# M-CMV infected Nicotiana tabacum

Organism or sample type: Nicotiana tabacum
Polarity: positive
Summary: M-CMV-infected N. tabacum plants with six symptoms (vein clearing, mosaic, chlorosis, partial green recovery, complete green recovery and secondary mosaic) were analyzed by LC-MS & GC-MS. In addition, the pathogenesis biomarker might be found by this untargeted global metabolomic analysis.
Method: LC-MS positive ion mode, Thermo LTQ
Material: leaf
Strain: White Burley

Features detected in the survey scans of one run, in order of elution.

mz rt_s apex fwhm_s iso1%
681.8 317 1.5e5 2 46
249.3 317 1.4e5 2 24
384.1 318 1.6e5 3 26
360.0 318 1.1e6 3 20
365.2 318 3.8e5 2 26
287.2 319 1.0e5 2 -
279.1 319 5.2e6 3 18
579.0 319 1.3e6 2 32
573.8 319 8.5e5 1 20
578.1 319 7.9e4 4 -
297.0 319 7.7e4 3 -
301.3 320 9.5e5 3 19
504.1 320 3.0e5 2 27
510.5 320 9.0e4 2 -
573.3 321 8.1e5 3 -
294.8 321 1.6e5 3 -
271.3 321 9.5e4 2 -
399.4 321 1.6e5 2 12
699.6 324 8.8e5 2 35
694.2 324 4.7e5 2 32
310.2 324 1.0e5 2 -
290.3 324 1.3e6 2 15
96.0 324 3.6e5 5 -
559.5 324 2.3e5 1 48
577.3 324 1.7e5 2 -
880.3 324 1.4e5 2 -
965.9 324 1.0e5 7 55
790.4 324 9.5e4 2 -
419.7 324 7.6e4 3 -
289.3 325 2.9e6 2 -
635.1 325 1.2e6 1 41
329.4 325 1.1e6 2 24
271.3 325 8.4e5 2 25
634.2 325 1.1e5 2 -
324.0 325 2.5e6 2 20
304.2 326 1.4e6 2 20
309.3 326 1.8e5 2 -
287.0 326 1.4e5 2 -
288.3 326 1.1e5 5 -
932.4 326 2.2e5 5 68
537.5 327 3.4e5 1 38
532.3 327 2.7e5 2 25
937.8 327 6.4e5 4 49
268.3 328 9.3e4 1 -
316.1 329 2.1e5 2 25
324.2 329 1.4e5 2 -
323.4 329 8.9e4 3 -
299.3 329 7.5e4 2 -
306.2 329 9.2e5 2 29
329.4 329 7.9e5 2 21
636.3 329 3.8e5 1 29
289.2 329 1.6e6 2 21
271.3 329 6.4e5 2 23
305.5 329 3.5e5 2 -
559.6 329 1.5e5 2 49
634.6 329 1.3e5 2 -
303.4 329 1.1e5 2 -
325.1 329 8.2e4 1 -
794.4 330 2.3e5 4 49
799.8 331 4.8e5 3 50
520.5 331 1.2e5 1 29
318.2 331 9.7e4 5 -
379.2 331 3.7e5 2 22
601.4 331 9.2e4 2 53
654.2 331 8.8e4 3 60
324.2 332 2.1e5 2 -
723.8 332 1.1e5 2 48
370.4 332 8.1e4 3 38
847.8 332 7.9e4 4 62
780.7 333 1.9e5 4 -
758.7 334 3.0e5 6 52
325.4 335 1.5e5 2 20
320.2 335 1.3e5 2 -
885.7 335 2.7e5 11 -
332.3 336 1.6e5 2 31
886.7 337 1.7e5 10 55
781.8 337 9.2e4 2 -
717.7 337 8.8e4 2 41
893.7 337 4.2e5 3 72
90.9 337 1.9e5 2 -
907.7 337 1.4e5 8 68
122.8 337 1.2e5 2 -
721.8 337 1.0e5 5 44
259.3 337 8.3e4 2 -
308.1 337 8.2e4 2 -
880.2 338 9.3e4 19 -
377.5 338 8.3e4 3 25
699.7 338 1.6e5 18 -
372.2 338 1.1e5 2 35
444.3 339 2.7e5 2 25
873.8 340 3.0e5 15 29
536.2 340 2.2e5 2 46
871.8 341 1.4e6 15 -
538.2 341 9.3e4 2 31
412.2 341 2.5e5 2 27
829.8 343 1.4e5 2 47
601.5 343 1.2e5 3 25
256.3 344 2.4e5 2 19
306.2 344 2.0e5 2 29
305.5 344 1.0e5 3 -
872.8 344 8.0e5 15 -
915.9 345 7.5e4 4 48
282.4 346 2.0e5 3 18
634.3 346 7.9e4 2 -
348.2 346 3.0e6 2 22
683.1 346 2.6e6 2 19
353.5 346 1.7e6 2 19
630.5 346 1.7e5 3 42
681.9 346 1.5e5 2 -
331.4 346 1.1e5 2 20
635.7 346 1.0e5 2 36
421.1 346 8.6e4 2 31
700.5 347 3.0e5 28 -
777.8 348 3.2e5 5 47
772.5 348 1.9e5 3 35
701.6 348 1.3e5 29 -
779.8 350 8.2e4 9 36
756.7 350 1.0e5 3 52
813.8 352 3.2e5 3 48
782.7 352 9.2e4 4 50
941.9 352 2.0e5 5 57
775.8 353 1.2e5 4 48
551.5 356 2.3e5 2 42
599.5 356 1.9e5 4 46
811.8 356 1.8e5 3 57
568.6 356 1.7e5 2 46
798.5 356 8.9e4 8 54
803.8 357 2.4e5 6 53
663.6 357 1.2e5 4 65
680.2 358 1.9e5 4 48
806.8 358 9.2e4 3 50
284.4 358 3.5e5 2 20
939.9 359 4.2e5 3 60
391.2 360 5.3e5 2 24
770.3 360 1.8e5 3 -
413.4 360 1.5e5 2 21
797.8 360 9.5e4 2 -
934.5 360 9.3e4 4 54
775.8 360 3.4e5 3 56
96.1 361 4.1e5 9 -
388.1 361 1.4e5 2 35
771.4 361 1.1e5 4 -
738.9 362 4.8e6 3 28
376.3 362 4.5e6 2 19
739.1 362 3.4e6 3 39
381.4 362 2.1e6 2 20
737.6 362 2.5e5 2 -
359.3 362 2.0e5 2 22
700.4 363 2.2e5 2 -
796.4 364 1.5e5 4 -
801.8 364 4.2e5 5 -
95.6 365 9.8e4 8 -
593.6 365 8.4e4 2 27
417.5 366 5.4e5 3 26
802.8 366 3.9e5 5 -
827.0 366 2.5e5 2 47
395.3 367 1.2e7 3 23
805.0 367 1.1e7 4 -
811.2 367 8.5e6 2 37
411.6 367 1.7e6 4 -
409.8 367 1.8e5 3 -
790.5 367 1.4e5 15 -
409.2 367 9.1e4 3 -
825.6 367 8.7e4 3 -
805.7 367 1.9e7 3 -
411.8 367 1.7e6 3 12
807.9 367 1.4e6 3 14
826.4 367 2.3e5 3 -
408.7 367 9.4e4 4 -
589.6 369 2.1e5 3 37
880.2 369 1.2e5 7 -
611.4 369 1.2e5 8 -
612.3 369 7.9e4 2 -
965.9 370 1.2e5 3 52
608.4 371 6.8e5 4 39
967.9 371 1.3e5 5 51
610.4 371 3.1e5 7 -
798.5 373 1.1e5 5 44
634.5 373 2.7e5 4 39
926.4 373 2.8e5 2 42
927.4 373 1.4e5 4 25
931.8 374 3.4e5 3 58
700.5 375 1.7e5 9 46
764.4 375 1.1e5 3 73
160.9 376 1.2e5 11 -
880.1 377 1.3e5 8 61
186.9 378 1.1e5 7 -
96.1 379 9.1e5 9 -
93.0 379 9.4e4 12 -
198.9 380 1.1e5 21 -
96.7 381 2.9e6 16 4
195.2 381 9.3e4 4 -
205.1 382 8.9e4 21 -
105.8 383 8.0e4 24 -
195.8 384 3.1e5 21 24
198.0 387 1.2e5 32 -
95.8 391 2.7e5 6 -
195.2 392 8.0e4 16 -
304.1 395 1.0e5 45 -
95.7 399 8.0e4 12 -
